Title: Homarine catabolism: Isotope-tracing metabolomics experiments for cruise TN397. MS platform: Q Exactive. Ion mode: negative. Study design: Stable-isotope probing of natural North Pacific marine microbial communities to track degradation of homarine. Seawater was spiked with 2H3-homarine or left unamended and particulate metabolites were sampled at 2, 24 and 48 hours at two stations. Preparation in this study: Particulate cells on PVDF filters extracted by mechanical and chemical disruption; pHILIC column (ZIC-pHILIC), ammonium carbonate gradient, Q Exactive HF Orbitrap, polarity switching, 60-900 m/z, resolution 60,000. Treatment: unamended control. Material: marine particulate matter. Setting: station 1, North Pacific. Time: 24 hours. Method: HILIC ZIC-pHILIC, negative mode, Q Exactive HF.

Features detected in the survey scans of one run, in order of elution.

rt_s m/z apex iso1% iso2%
286 227.1049 4.8e4 - -
287 88.9869 4.9e4 - -
287 72.0160 8.9e4 - -
287 100.0029 5.7e4 - -
288 103.0390 4.3e4 - -
289 137.0710 7.5e4 - -
289 176.0823 7.0e4 - -
289 159.0303 5.9e4 - -
290 78.9177 6.1e4 - -
291 204.0885 9.4e4 - -
292 101.0345 7.0e4 - -
293 134.0462 2.6e5 - -
293 112.0505 9.9e4 - -
293 176.0572 8.1e4 - -
293 196.0624 8.0e4 - -
293 126.0299 7.1e4 - -
293 178.0615 6.9e4 - -
293 179.0569 5.5e4 - -
293 154.0614 5.1e4 - -
294 128.0344 6.6e4 - -
295 337.9063 5.3e4 - -
295 131.0434 4.6e4 - -
296 139.9371 4.9e4 - -
297 239.1398 6.1e4 - -
297 61.0270 1.0e5 - -
297 230.1046 6.0e4 - -
297 66.0166 5.7e4 - -
297 109.9409 5.5e4 - -
298 199.1698 6.0e4 - -
298 134.8937 4.6e4 - -
298 124.0588 4.3e4 - -
299 147.0304 7.4e4 - -
300 88.9869 7.0e4 - -
302 116.9334 4.8e4 - -
303 98.9657 3.2e5 - -
303 164.0709 1.1e5 - -
303 74.9926 4.8e4 - -
304 84.0191 2.1e5 - -
304 61.0025 1.9e5 - -
304 127.0503 1.1e5 - -
304 151.0505 6.5e4 - -
304 82.9598 6.3e4 - -
304 141.0659 4.6e4 - -
304 137.0539 4.6e4 - -
305 86.0236 4.0e5 - -
305 97.0396 3.8e5 - -
305 213.0891 9.7e4 - -
305 201.0889 6.6e4 - -
305 132.0193 5.3e4 - -
305 226.9240 4.6e4 - -
305 88.0474 4.2e4 - -
307 213.0891 1.0e5 - -
307 61.0270 1.0e5 - -
307 83.0433 8.1e4 - -
307 94.0368 6.0e4 - -
307 193.0727 5.9e4 - -
307 194.9055 4.6e4 - -
308 116.0243 2.4e5 - -
308 137.0711 8.3e4 - -
308 121.0590 8.3e4 - -
308 170.0464 7.8e4 - -
308 149.0540 6.1e4 - -
308 83.0357 4.8e4 - -
308 187.0981 4.5e4 - -
308 87.0188 7.3e4 - -
308 108.0444 5.0e4 - -
309 228.0697 4.3e4 - -
310 214.0802 9.9e4 - -
310 96.0443 7.4e4 - -
310 134.0543 6.5e4 - -
310 105.9823 6.0e4 - -
310 200.0573 6.0e4 - -
310 131.0434 5.8e4 - -
312 98.9657 3.0e5 - -
312 61.0363 1.1e5 - -
312 101.0345 6.9e4 - -
312 178.0728 6.8e4 - -
312 91.0389 4.8e4 - -
312 117.0910 4.6e4 - -
313 63.9994 1.1e5 - -
313 77.9685 5.9e4 - -
313 114.0550 5.0e4 - -
313 216.9094 4.4e4 - -
313 211.9119 4.4e4 - -
314 248.7663 5.4e4 - -
315 93.0002 3.3e5 - -
315 191.0933 1.6e5 - -
315 112.0506 1.5e5 - -
315 85.0396 1.0e5 - -
315 174.0666 9.4e4 - -
315 112.0393 9.4e4 - -
315 178.0616 8.6e4 - -
315 192.0885 8.1e4 - -
315 159.0304 7.8e4 - -
315 83.0433 7.6e4 - -
315 139.0615 7.5e4 - -
315 119.0478 7.4e4 - -
315 99.0553 6.9e4 - -
315 150.0300 6.5e4 - -
315 126.0663 6.2e4 - -
315 218.1046 6.1e4 - -
315 205.0727 6.1e4 - -
316 61.0043 9.3e4 - -
316 238.1277 5.7e4 - -
316 473.2819 5.5e4 - -
317 158.0464 1.6e5 - -
317 100.0393 1.5e5 - -
317 93.0447 1.1e5 - -
317 117.0447 9.8e4 - -
317 80.0242 8.4e4 - -
317 188.0572 7.9e4 - -
317 187.0732 7.0e4 - -
317 154.0614 5.6e4 - -
317 85.0031 5.4e4 - -
318 138.0663 3.9e5 - -
318 148.0620 1.7e5 - -
318 98.0348 1.6e5 - -
318 94.0399 1.4e5 - -
318 114.0186 1.2e5 - -
318 213.0890 1.1e5 - -
318 68.0242 9.4e4 - -
318 143.0354 9.4e4 - -
318 166.0616 8.8e4 - -
318 211.0735 7.1e4 - -
318 157.0114 6.2e4 - -
318 172.0509 5.7e4 - -
318 123.0301 5.5e4 - -
318 79.9562 9.8e4 - -
318 125.0710 7.6e4 - -
318 172.0704 5.1e4 - -
318 97.0032 4.7e4 - -
319 93.0002 3.8e5 - -
319 115.0031 6.1e4 - -
319 112.0141 6.0e4 - -
319 78.9657 5.5e4 - -
319 131.0604 4.7e4 - -
319 115.0138 4.5e4 - -
319 151.0392 4.1e4 - -
319 91.0389 4.1e4 - -
322 61.0431 5.4e4 - -
323 189.0889 8.4e4 - -
324 121.0589 7.2e4 - -
324 99.0440 4.2e4 - -
325 176.0935 5.8e4 - -
325 94.0368 5.1e4 - -
326 98.9633 5.2e4 - -
326 126.0299 5.0e4 - -
327 61.0014 3.5e5 - -
327 207.0659 6.5e4 - -
327 101.0345 6.2e4 - -
327 115.0058 6.1e4 - -
328 98.9657 3.2e5 - -
328 128.0343 6.9e4 - -
328 255.0998 5.2e4 - -
330 143.0704 4.7e4 - -
331 164.0458 9.3e4 - -
331 110.0713 8.5e4 - -
331 93.0194 7.8e4 - -
331 151.0505 6.1e4 - -
331 96.0444 6.1e4 - -
331 149.0347 5.3e4 - -
331 170.0466 5.2e4 - -
331 82.0480 4.7e4 - -
332 61.0175 3.5e5 - -
333 112.0398 3.3e5 - -
333 160.0620 2.8e5 - -
333 225.0891 2.8e5 - -
333 202.0730 2.5e5 - -
333 216.0888 2.0e5 - -
333 184.0623 2.0e5 - -
333 190.0729 1.9e5 - -
333 109.0509 1.6e5 - -
333 201.0779 1.6e5 - -
333 179.0569 1.5e5 - -
333 149.0824 1.4e5 - -
333 201.0890 1.2e5 - -
333 193.0726 1.2e5 - -
333 176.0824 1.1e5 - -
333 239.1059 1.0e5 - -
333 203.0933 9.9e4 - -
333 147.0556 9.3e4 - -
333 94.0035 9.1e4 - -
333 196.0624 9.1e4 - -
333 218.1046 8.9e4 - -
333 99.0553 8.0e4 - -
333 108.0322 7.6e4 - -
333 154.0613 7.2e4 - -
333 230.1047 7.1e4 - -
333 214.1093 7.1e4 - -
333 227.1049 6.8e4 - -
333 229.0842 6.7e4 - -
333 137.0710 6.5e4 - -
333 164.0571 6.1e4 - -
333 241.0844 6.0e4 - -
333 105.9822 5.9e4 - -
333 158.0545 5.8e4 - -
333 218.0678 5.8e4 - -
333 149.0541 5.4e4 - -
333 252.1006 4.6e4 - -
333 176.0459 4.5e4 - -
